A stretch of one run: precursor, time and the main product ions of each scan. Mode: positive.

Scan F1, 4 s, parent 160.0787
Product m/z  norm. int.
55.9346  1.2
56.9424  7.6
72.9370  14.9
74.0418  1.5
74.9526  1.4
75.0260  6.7
90.9476  2.3
92.0525  5.9
96.9609  1.1
97.9687  21.2
101.0595  1.2
113.9635  100.0
114.9656  2.7
117.0692  1.2
118.0317  11.1
127.9791  7.4
128.9505  1.1
131.9741  2.1
133.0646  4.4
136.0423  2.5
141.9585  12.3

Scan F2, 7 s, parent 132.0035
Product m/z  norm. int.
61.0074  1.2
72.9370  100.0
73.0647  5.5
73.9373  2.6
75.0259  8.3
78.9988  17.2
79.9964  10.0
83.9965  2.5
86.9525  1.2
87.0441  4.7
88.0040  19.5
89.0019  8.4
90.9476  7.2
95.0116  2.1
98.9611  3.8
105.0695  1.2
113.9635  79.3
114.9668  4.1
115.9638  40.6
117.9593  19.0
127.9791  4.4
129.9796  1.2

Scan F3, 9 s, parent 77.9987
Product m/z  norm. int.
56.3740  1.5
56.4699  1.5
56.9649  7.6
61.0108  34.7
62.0186  2.4
62.9900  3.4
63.9978  100.0

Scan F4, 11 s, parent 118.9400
Product m/z  norm. int.
55.9178  2.6
56.9425  6.5
56.9649  11.1
58.0653  3.9
61.0074  4.9
63.8986  2.6
67.0122  2.6
67.9347  2.2
70.0125  4.3
72.0807  2.7
72.9370  16.8
75.0259  15.9
76.0013  2.7
77.0229  2.8
78.9986  3.3
88.0042  10.2
91.0541  100.0
102.0128  5.6
110.1363  2.6
113.9636  31.0
115.9640  15.8
118.9433  3.0

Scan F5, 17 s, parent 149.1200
Product m/z  norm. int.
59.0493  51.3
65.0385  3.2
71.9292  3.4
72.9370  13.0
73.0647  100.0
74.0680  5.5
80.9924  3.9
87.0438  4.9
89.9397  14.2
90.9030  5.3
96.0331  6.5
104.0087  11.7
105.0328  5.9
107.9501  3.0
112.9559  6.0
113.9636  30.9
121.0282  22.4
122.0189  10.1
130.9662  23.1
131.0495  2.6
131.9296  14.1
132.0034  34.7

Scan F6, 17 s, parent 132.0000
Product m/z  norm. int.
72.9370  100.0
73.0647  1.8
73.9374  2.4
75.0260  2.6
78.9989  8.0
79.9965  3.4
83.9967  1.3
86.9527  2.3
87.0440  1.6
88.0042  9.3
89.0018  4.5
90.9476  8.5
98.9612  1.6
104.9633  1.0
113.9635  76.3
114.9661  3.7
115.9639  18.6
117.9594  10.0
127.9791  4.7

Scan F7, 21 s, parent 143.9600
Product m/z  norm. int.
55.0543  5.1
61.0073  1.5
62.9289  6.1
67.9348  1.7
70.0125  1.7
81.0698  1.9
83.0852  1.8
84.9372  4.8
84.9596  100.0
85.9451  4.0
97.1009  4.5
102.0127  4.1
103.9554  49.0
104.0085  15.1
108.9610  2.2
113.9636  4.2
120.0235  1.4
121.9660  15.7
122.0190  11.2
124.9562  1.7
126.9717  3.6
131.9610  3.6

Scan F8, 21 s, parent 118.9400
Product m/z  norm. int.
55.9345  4.2
56.9424  37.4
56.9649  11.6
58.0652  3.9
60.9865  4.0
67.0123  4.0
67.9348  2.8
72.0808  3.4
72.9371  67.4
74.9526  13.8
75.0259  9.3
77.0052  2.8
78.9988  4.7
88.0042  16.2
90.9476  21.6
91.0542  100.0
100.9320  3.5
100.9567  4.8
102.0126  13.7
113.9634  48.4
115.9642  23.1
118.9426  15.2

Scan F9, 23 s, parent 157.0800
Product m/z  norm. int.
54.9472  6.4
56.9651  10.0
69.0699  8.2
70.9418  12.2
72.9371  18.2
73.9375  5.2
74.9376  16.1
78.9970  10.3
93.0697  4.0
95.9733  27.8
97.0647  5.2
97.9533  4.9
106.9918  9.7
111.9683  100.0
113.9636  30.7
114.9657  14.6
115.9640  73.1
116.9628  4.1
125.9837  6.2
139.1118  4.0
139.9631  12.9
157.0835  39.2

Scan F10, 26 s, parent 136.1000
Product m/z  norm. int.
55.9346  2.5
56.9424  27.3
59.0494  3.4
72.9370  48.8
73.0647  100.0
74.0680  14.0
74.9527  26.5
75.0259  3.1
81.0697  3.0
86.9527  3.1
89.0596  21.6
90.0630  2.6
90.9476  37.9
91.0542  2.7
99.9349  2.9
100.9320  7.8
104.9632  3.3
113.9638  3.0
116.9632  3.9
117.9593  3.2
118.0318  4.7
118.9425  24.5

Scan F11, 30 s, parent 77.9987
Product m/z  norm. int.
55.3774  2.7
56.9649  17.3
60.8827  2.6
61.0108  30.1
62.0186  6.1
63.9978  100.0
64.6176  3.6
67.8859  2.8

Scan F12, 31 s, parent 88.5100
Product m/z  norm. int.
56.9648  100.0
61.0285  97.9
70.0648  41.8
72.0442  30.8
72.9368  27.8

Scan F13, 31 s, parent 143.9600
Product m/z  norm. int.
55.0545  4.8
61.0074  5.6
62.9291  8.5
70.0125  8.6
81.0696  2.8
83.0852  2.9
84.9373  3.5
84.9595  100.0
85.9453  6.4
97.1010  6.0
100.9564  3.0
102.0127  4.4
103.9553  46.7
104.0083  13.0
107.0852  3.0
108.9611  5.0
113.9634  3.3
114.9655  2.9
121.9660  15.1
122.0190  11.4
126.9717  6.4
131.9613  3.2

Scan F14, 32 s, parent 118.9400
Product m/z  norm. int.
55.9345  2.3
56.9425  36.4
56.9651  3.4
59.0491  2.5
59.0731  2.2
70.0125  2.4
72.9371  46.8
74.9527  9.8
75.0261  7.1
77.0053  2.8
77.0228  2.1
78.9986  2.1
88.0042  11.9
90.9476  24.6
91.0542  100.0
100.1119  2.0
100.9564  3.5
102.0130  9.4
109.9693  2.1
113.9637  26.1
115.9640  20.3
118.9427  12.2

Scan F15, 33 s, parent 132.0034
Product m/z  norm. int.
72.9370  100.0
73.0647  1.7
73.9374  2.3
75.0259  2.6
78.9988  7.8
79.9966  3.2
86.9528  2.2
87.0439  1.3
88.0041  8.7
89.0018  3.7
90.9476  7.5
95.0120  1.6
98.9612  1.7
104.9631  1.4
113.9635  72.3
114.9660  3.5
115.9638  19.9
117.9593  9.6
127.9790  4.2

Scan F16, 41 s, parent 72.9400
Product m/z  norm. int.
54.7588  53.4
55.0543  82.2
63.3329  68.4
63.8331  50.5
68.0501  52.5
72.9368  100.0

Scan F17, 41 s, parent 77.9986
Product m/z  norm. int.
56.9648  20.2
61.0107  35.4
61.7460  3.5
63.9979  100.0
64.0739  4.5
65.5091  3.7

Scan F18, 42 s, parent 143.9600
Product m/z  norm. int.
55.0543  2.9
62.9290  5.9
70.0124  3.2
81.0697  2.2
83.0853  2.8
84.9374  3.1
84.9595  100.0
85.9454  5.8
97.0644  2.0
97.1010  4.5
102.0131  3.7
102.9544  1.3
103.9554  33.0
104.0084  9.9
107.0854  1.3
108.9612  3.9
113.9636  1.9
121.9662  11.3
122.0192  9.6
125.9643  2.0
126.9720  6.9
135.9812  1.3

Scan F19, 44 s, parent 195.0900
Product m/z  norm. int.
72.9371  8.4
81.0334  100.0
85.9454  8.4
89.0596  9.0
92.9663  5.2
108.9613  8.1
109.0283  34.9
109.9586  9.8
113.9404  15.9
113.9636  66.7
125.9640  7.5
126.9718  12.1
130.9790  9.0
131.9509  7.3
132.9947  6.6
141.0546  8.2
153.9486  6.1
154.9667  16.5
158.9737  10.5
163.0751  21.8
176.9844  11.2
177.0907  16.2

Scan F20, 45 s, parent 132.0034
Product m/z  norm. int.
72.9370  100.0
73.0647  2.3
73.9373  2.7
75.0259  3.0
78.9988  7.5
79.9966  3.4
83.9966  1.4
86.9526  2.0
87.0438  1.7
88.0041  8.2
89.0018  4.7
90.9475  7.7
95.0118  1.3
98.9612  1.5
113.9635  70.8
114.9659  3.1
115.9639  20.6
117.9593  9.8
127.9792  3.3

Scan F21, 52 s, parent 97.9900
Product m/z  norm. int.
55.9344  2.8
56.9650  74.7
68.9933  10.6
70.0125  2.0
70.9415  6.7
70.9802  2.1
71.0491  2.4
71.9401  37.0
72.9370  100.0
74.9972  3.4
77.0009  2.2
77.9986  41.9
78.0365  1.8
79.0541  3.0
81.0698  12.7
82.0136  2.6
82.9963  8.0
87.0039  37.9
87.0418  2.5
89.9505  1.8
90.9476  32.3
94.0115  1.9

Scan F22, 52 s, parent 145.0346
Product m/z  norm. int.
56.9649  1.8
62.9292  1.9
66.0189  1.8
67.9349  1.2
68.9821  10.8
82.0136  20.8
84.9595  100.0
85.9452  2.1
85.9628  3.0
86.9556  1.7
86.9926  7.4
100.0242  4.3
100.0756  5.4
103.9554  15.7
104.0084  8.2
108.9613  2.3
110.0085  81.7
121.9660  5.1
122.0191  7.5
126.9719  2.9
128.0190  20.7
142.0347  1.5

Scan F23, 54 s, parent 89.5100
Product m/z  norm. int.
56.9650  100.0
60.9577  3.3
61.0075  10.3
61.0285  5.3
70.0126  14.3
70.9805  4.7
71.9401  4.5
72.0443  4.2
72.0805  2.4
79.0180  4.7
82.0137  2.1

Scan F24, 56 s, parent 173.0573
Product m/z  norm. int.
66.0188  3.2
68.9821  4.4
82.0136  13.3
84.9595  19.0
104.0084  6.1
109.1009  4.0
110.0085  100.0
112.9666  6.4
113.9403  6.9
113.9635  9.6
114.9874  4.3
122.0192  4.5
126.9719  4.0
128.0190  25.7
130.9663  9.5
131.0187  10.0
131.9296  9.4
131.9508  4.4
132.0035  30.8
132.0186  3.9
132.9030  4.3
150.0142  5.2

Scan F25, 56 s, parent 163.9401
Product m/z  norm. int.
72.9371  4.9
74.9529  3.9
82.0137  100.0
83.0141  5.0
84.9596  24.0
86.9558  3.3
90.9476  5.0
99.9350  15.0
100.0242  24.8
100.9908  3.2
101.9643  3.6
105.0332  5.5
114.0400  2.8
117.9456  6.8
118.9424  7.5
123.0396  2.8
124.0241  3.4
127.0238  4.3
145.0344  16.4
145.0643  2.8
146.0357  5.0
146.9961  4.7

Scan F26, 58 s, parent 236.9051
Product m/z  norm. int.
56.9650  5.9
80.9929  4.9
81.0334  5.1
84.0093  20.7
84.9596  32.5
89.0596  12.5
102.0204  7.0
129.0222  11.4
147.0327  10.7
155.0015  4.8
173.0485  100.0
190.9887  5.7
191.0217  7.6
191.0590  79.3
194.9730  7.8
199.9415  19.3
200.9382  26.2
217.9516  7.0
218.9475  21.1
219.0534  67.0
219.8503  5.9
233.9953  6.1

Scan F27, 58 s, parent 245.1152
Product m/z  norm. int.
56.0386  4.7
73.9466  5.3
84.9596  29.6
142.8985  7.0
184.8826  6.6
184.9599  11.9
186.0391  7.0
202.9703  100.0
203.0594  23.3
203.0771  27.1
203.9200  35.8
203.9720  35.8
204.9281  7.6
204.9695  8.1
220.9818  31.5
221.9299  89.9
222.9330  11.4
235.9432  8.3

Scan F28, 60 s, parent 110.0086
Product m/z  norm. int.
56.9650  86.6
61.0074  77.5
67.0541  1.3
68.9932  4.1
70.0125  100.0
70.9802  4.5
71.9402  13.6
72.9370  22.6
74.9970  1.5
77.0201  3.9
77.9986  20.5
79.0177  46.7
81.0332  4.6
82.9964  4.9
83.0488  1.3
86.0253  4.2
87.0038  16.4
88.0041  10.7
88.0228  4.5
89.9508  1.4
90.9474  4.3
94.0118  2.1

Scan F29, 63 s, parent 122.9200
Product m/z  norm. int.
56.9650  52.8
61.0075  85.7
68.9820  28.3
70.0125  100.0
79.0177  53.2
82.0136  23.5
86.9925  9.7
95.0486  7.5
111.9140  5.8

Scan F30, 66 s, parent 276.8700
Product m/z  norm. int.
60.9075  1.6
105.0185  2.1
111.0077  2.5
113.0707  2.8
115.0387  18.5
122.9242  59.5
123.9285  3.7
124.9224  100.0
129.0181  12.5
133.0490  4.4
157.0494  58.5

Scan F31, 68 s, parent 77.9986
Product m/z  norm. int.
50.7826  4.8
52.2878  4.8
56.9648  12.4
59.8134  4.6
60.0446  100.0
61.0106  7.9
63.9979  47.1
67.7165  5.6

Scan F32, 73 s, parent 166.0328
Product m/z  norm. int.
59.0493  8.0
69.0334  9.8
72.9370  5.6
73.0646  26.0
81.0334  11.0
83.0489  3.9
84.9595  100.0
85.0282  4.2
93.0696  2.4
101.0071  4.6
105.0332  5.7
111.0204  4.7
113.9635  19.5
117.0199  2.3
118.9423  2.6
121.1010  4.4
124.9563  8.5
125.9861  4.7
142.9670  8.6
147.0551  7.0
149.0234  9.4
149.0450  8.0

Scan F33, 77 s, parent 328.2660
Product m/z  norm. int.
69.0332  7.1
75.0260  80.3
77.0388  2.8
81.0334  8.7
85.0282  19.2
97.0281  4.6
98.9840  100.0
109.0278  4.2
117.0730  15.3
174.9920  3.5
185.9897  3.5
189.0129  6.3
203.0305  4.0
222.9341  3.9
232.0007  3.9
286.2180  8.3

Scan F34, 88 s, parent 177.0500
Product m/z  norm. int.
55.9346  4.5
59.0491  2.2
71.0127  3.0
72.9368  2.7
75.0260  3.6
81.0334  8.0
85.0283  2.8
89.9396  2.6
96.9608  15.4
107.9501  3.4
113.9636  10.6
114.9713  4.4
117.9347  7.9
118.0318  4.6
128.9505  15.2
135.9454  5.6
141.9583  3.6
149.0231  100.0
150.0267  5.4
158.9613  2.8
159.0801  2.2
159.9452  3.1

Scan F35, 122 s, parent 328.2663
Product m/z  norm. int.
75.0260  76.9
98.9840  100.0
107.0856  3.6
117.0729  15.4
202.9850  4.3
233.0384  4.0
286.2189  8.0
298.9970  4.0
315.8817  4.4

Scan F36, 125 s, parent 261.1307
Product m/z  norm. int.
55.0021  4.3
69.0333  6.1
97.0283  7.0
98.9841  5.9
112.9904  5.6
114.0908  7.2
129.9720  6.5
151.0393  6.9
173.0480  12.1
191.0586  7.8
219.0542  27.1
261.1310  100.0

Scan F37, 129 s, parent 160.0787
Product m/z  norm. int.
55.9346  1.2
56.9425  7.1
72.9371  15.1
74.0420  4.1
75.0260  15.2
81.0334  3.9
81.0698  1.0
90.9478  1.1
92.0525  13.5
95.0853  2.6
97.9687  26.1
101.0594  2.9
113.9636  100.0
114.9653  2.7
117.0703  2.8
117.9591  1.1
118.0318  28.4
127.9789  5.8
131.9745  2.2
133.0646  13.5
136.0421  5.1
141.9586  11.7

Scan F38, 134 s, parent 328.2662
Product m/z  norm. int.
70.0651  4.2
75.0260  71.9
93.0364  4.3
98.9840  100.0
117.0728  17.0
130.9143  2.7
233.0348  3.6
286.2204  12.6

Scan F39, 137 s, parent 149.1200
Product m/z  norm. int.
59.0494  56.9
65.0385  4.7
72.9371  4.8
73.0647  100.0
74.0680  2.4
84.9596  2.3
87.0438  4.3
89.9397  8.3
90.9031  4.7
91.0540  2.4
93.0333  4.3
96.0328  5.8
104.0085  12.7
105.0329  10.3
113.9403  5.0
113.9633  5.1
121.0284  42.4
122.0189  10.9
130.9665  14.3
131.0492  5.0
131.9297  7.8
132.0034  36.0

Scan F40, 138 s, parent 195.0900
Product m/z  norm. int.
69.0334  3.9
71.0491  3.5
81.0334  100.0
85.0283  3.7
89.0596  8.3
108.9613  3.0
109.0283  36.3
109.9584  5.4
113.0595  4.7
113.9402  5.4
113.9632  5.7
126.9717  4.1
127.0392  4.4
135.0437  5.4
141.0546  6.2
153.9487  3.0
154.9667  6.1
163.0386  7.1
163.0750  18.8
177.0544  4.4
177.0909  13.5
177.1637  3.0

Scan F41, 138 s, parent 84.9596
Product m/z  norm. int.
56.9650  100.0
57.0337  39.8
67.0166  46.0
67.0543  42.5
84.9594  44.2

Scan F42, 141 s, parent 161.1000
Product m/z  norm. int.
56.9423  9.8
72.9369  10.2
75.0260  35.6
83.0490  8.9
84.9596  100.0
92.0524  22.4
97.9684  12.7
98.9610  13.3
99.9690  24.1
101.0595  12.7
101.9496  7.4
111.0436  14.6
113.9634  56.0
114.9559  8.1
114.9649  10.3
117.0700  7.9
117.9793  11.8
118.0317  42.9
125.9863  4.7
133.0646  63.5
134.0684  4.5
136.0422  10.5

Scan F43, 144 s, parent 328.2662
Product m/z  norm. int.
75.0260  77.3
93.0364  4.9
98.9840  100.0
117.0730  7.1
124.0553  3.2
188.9715  2.9
233.0362  4.0
286.2183  7.2
298.2860  3.7

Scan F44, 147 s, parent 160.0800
Product m/z  norm. int.
55.9344  1.8
56.9424  8.3
71.0491  1.7
72.9370  12.8
74.0418  2.4
75.0260  12.2
81.0333  5.4
90.9474  1.9
92.0525  9.6
95.0853  2.0
97.9687  28.1
101.0594  2.4
111.0439  1.9
113.9636  100.0
114.9649  2.8
117.9596  1.7
118.0317  19.8
127.9792  6.5
131.9742  2.2
133.0646  8.4
136.0423  3.5
141.9585  13.4

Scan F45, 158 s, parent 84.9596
Product m/z  norm. int.
56.9649  100.0
67.0166  19.5
67.0542  62.4
80.0285  13.7
84.9597  17.8

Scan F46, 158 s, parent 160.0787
Product m/z  norm. int.
56.9425  8.5
71.0490  2.2
72.9371  13.7
74.0418  2.0
75.0260  11.7
81.0333  1.9
90.9476  2.1
92.0525  9.2
95.0854  1.9
97.9687  25.0
101.0594  2.0
113.0597  2.2
113.9636  100.0
114.9654  2.5
117.0701  1.9
118.0318  17.9
127.9792  6.1
131.9743  2.1
133.0646  8.6
136.0421  3.2
141.0546  1.4
141.9585  12.3

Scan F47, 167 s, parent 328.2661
Product m/z  norm. int.
72.9129  2.6
75.0260  71.1
83.0352  2.5
89.0412  3.1
93.0364  3.9
98.9840  100.0
117.0731  11.1
162.8734  2.6
180.1087  2.6
215.9926  3.3
286.2184  4.3

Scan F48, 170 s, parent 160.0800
Product m/z  norm. int.
55.9345  1.6
56.9424  8.7
71.0491  3.7
72.9371  13.0
74.0418  2.5
75.0260  13.2
81.0333  2.3
90.9476  1.9
92.0525  10.5
95.0854  2.0
97.9686  25.2
101.0596  2.1
113.9636  100.0
114.9653  2.2
117.0701  2.0
117.9593  2.1
118.0317  19.1
127.9792  6.0
131.9743  1.9
133.0645  8.6
136.0421  2.8
141.9584  11.7

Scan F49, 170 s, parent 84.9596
Product m/z  norm. int.
55.0545  50.2
56.9650  100.0
67.0166  66.5
67.0543  72.0
84.9595  70.4

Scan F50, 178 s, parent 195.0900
Product m/z  norm. int.
69.0335  4.3
81.0334  100.0
82.0366  4.9
85.0281  4.1
85.9452  3.4
89.0595  9.9
107.0490  12.2
108.9613  3.6
109.0283  35.9
109.9587  5.9
113.0598  4.8
113.9402  6.6
113.9636  7.5
126.9719  3.9
127.0387  4.7
135.0440  7.8
141.0541  5.8
153.9479  4.3
154.9664  6.4
163.0387  12.2
163.0750  20.6
177.0908  12.8

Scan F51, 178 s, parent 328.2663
Product m/z  norm. int.
75.0261  69.7
93.0365  4.0
98.9841  100.0
117.0728  7.8
147.0605  3.2
203.9971  14.6
221.9700  5.5
242.2294  3.4
246.8623  7.3
286.2192  7.6
304.2299  4.8

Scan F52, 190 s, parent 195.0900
Product m/z  norm. int.
69.0337  4.5
81.0334  100.0
85.9451  3.8
89.0596  8.6
99.0440  4.3
107.0489  8.6
109.0283  34.5
109.9584  8.8
113.0593  3.9
113.9403  7.3
113.9636  8.4
127.0385  4.7
135.0436  7.8
141.0545  7.6
149.0597  5.1
153.0543  7.6
153.9483  4.0
154.9666  6.0
163.0387  11.3
163.0751  24.9
177.0547  4.4
177.0907  14.9

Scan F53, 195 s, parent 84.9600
Product m/z  norm. int.
56.9649  100.0
65.0384  51.2
66.0800  40.6
67.0163  58.2
67.0542  78.6
84.9595  63.3

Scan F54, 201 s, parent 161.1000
Product m/z  norm. int.
56.9423  10.4
72.9370  9.3
75.0260  32.4
84.9596  100.0
87.0439  3.9
92.0525  22.2
97.9688  17.2
98.9612  15.9
99.9690  29.7
101.0595  11.3
105.0700  3.9
113.9636  62.3
114.9563  9.3
114.9655  9.1
115.9641  7.7
117.0701  8.7
117.9795  16.4
118.0317  37.6
125.9865  14.1
133.0645  60.5
136.0423  8.8
141.9583  3.3

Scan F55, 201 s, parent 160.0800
Product m/z  norm. int.
55.9345  1.9
56.9424  7.8
72.9370  15.1
74.0420  3.7
74.9525  1.8
75.0260  12.9
81.0332  2.2
92.0525  11.3
95.0854  4.7
96.9608  2.2
97.9686  27.3
113.9635  100.0
114.9653  2.2
117.0707  1.9
118.0317  19.1
123.0802  1.7
127.9790  5.4
128.9507  1.6
131.9742  2.1
133.0647  9.7
136.0424  3.9
141.9584  10.3

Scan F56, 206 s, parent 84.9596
Product m/z  norm. int.
56.9650  100.0
57.0336  45.1
67.0164  53.6
67.0542  48.4
84.9595  48.5

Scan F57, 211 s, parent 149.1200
Product m/z  norm. int.
59.0493  39.9
65.0384  2.8
73.0647  100.0
74.0680  5.4
80.9924  2.8
84.9594  3.7
87.0276  1.4
87.0437  3.3
89.9397  7.2
93.0333  4.1
93.0698  2.3
96.0328  2.8
104.0085  8.0
105.0329  6.6
112.9551  1.9
113.9400  2.7
113.9637  3.9
121.0283  22.4
122.0192  6.6
130.9661  11.4
131.0491  3.2
132.0034  22.3

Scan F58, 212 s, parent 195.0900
Product m/z  norm. int.
81.0333  100.0
85.0281  4.9
89.0593  9.5
107.0487  7.7
109.0282  37.0
109.9580  6.1
113.0594  5.5
113.9400  6.0
113.9634  6.9
119.0852  4.8
126.9717  5.1
131.9506  5.1
133.0854  5.3
135.0436  6.8
137.0591  4.8
141.0545  6.5
153.0542  15.9
153.9478  5.5
154.9664  10.3
163.0386  8.5
163.0749  29.7
177.0906  20.8

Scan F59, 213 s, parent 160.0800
Product m/z  norm. int.
55.9345  2.1
56.9424  9.0
72.9371  15.3
74.0420  2.7
74.9526  1.5
75.0260  13.8
81.0335  3.3
90.9476  2.3
92.0525  9.9
95.0856  3.2
96.9609  1.6
97.9687  24.0
101.0595  2.0
113.9636  100.0
114.9648  3.3
117.0692  2.6
118.0317  22.9
127.9791  6.0
131.9743  1.8
133.0647  9.1
136.0420  3.1
141.9584  12.6

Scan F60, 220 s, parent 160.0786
Product m/z  norm. int.
56.9422  8.0
72.9371  12.0
75.0261  27.4
84.9596  100.0
92.0524  19.0
97.9688  15.2
98.9614  15.2
99.9691  25.7
101.0595  7.1
113.9636  62.8
114.9563  3.4
114.9652  10.1
115.9636  6.7
116.9714  3.3
117.0693  10.0
117.9797  14.7
118.0318  35.7
125.9860  11.0
133.0646  50.0
134.0683  3.0
136.0422  8.0
141.9583  7.1

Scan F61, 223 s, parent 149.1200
Product m/z  norm. int.
59.0493  47.9
65.0384  4.3
71.9291  1.8
72.9369  1.7
73.0647  100.0
74.0678  4.7
80.9925  2.0
84.9594  3.8
89.9397  11.0
93.0331  4.2
104.0084  10.5
105.0331  7.2
105.9625  1.8
112.9558  1.6
113.9404  4.4
113.9633  2.2
121.0282  36.7
121.0645  4.4
122.0189  8.2
130.9662  18.0
131.0490  4.5
132.0033  34.4

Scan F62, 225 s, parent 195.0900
Product m/z  norm. int.
59.0491  3.6
69.0334  4.2
71.0491  3.9
81.0333  100.0
85.0281  3.4
85.9452  3.5
89.0594  6.2
107.0488  3.6
108.9613  3.3
109.0282  38.7
109.9582  5.4
113.0594  3.7
113.9401  5.4
126.9717  4.5
127.0383  4.4
135.0435  4.1
141.0542  5.2
154.9663  6.1
163.0387  7.3
163.0750  21.5
177.0543  3.4
177.0907  15.6

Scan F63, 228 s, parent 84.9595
Product m/z  norm. int.
56.9648  100.0
67.0164  29.8
67.0542  45.9
84.9595  30.4

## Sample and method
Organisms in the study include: Bacteria, Fungi
Acquired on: Q Exactive Plus
Preparation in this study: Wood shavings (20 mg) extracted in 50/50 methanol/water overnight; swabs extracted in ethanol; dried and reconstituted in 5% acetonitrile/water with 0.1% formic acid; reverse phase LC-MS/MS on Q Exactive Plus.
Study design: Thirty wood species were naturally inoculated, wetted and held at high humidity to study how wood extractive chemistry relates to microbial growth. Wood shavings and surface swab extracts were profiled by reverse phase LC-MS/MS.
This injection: method: reverse phase LC-MS/MS, Q Exactive Plus; material: wood shavings extract; extract: 50% methanol soak
Dataset: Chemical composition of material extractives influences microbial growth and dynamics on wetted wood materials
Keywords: metabolomics, built environment, wood
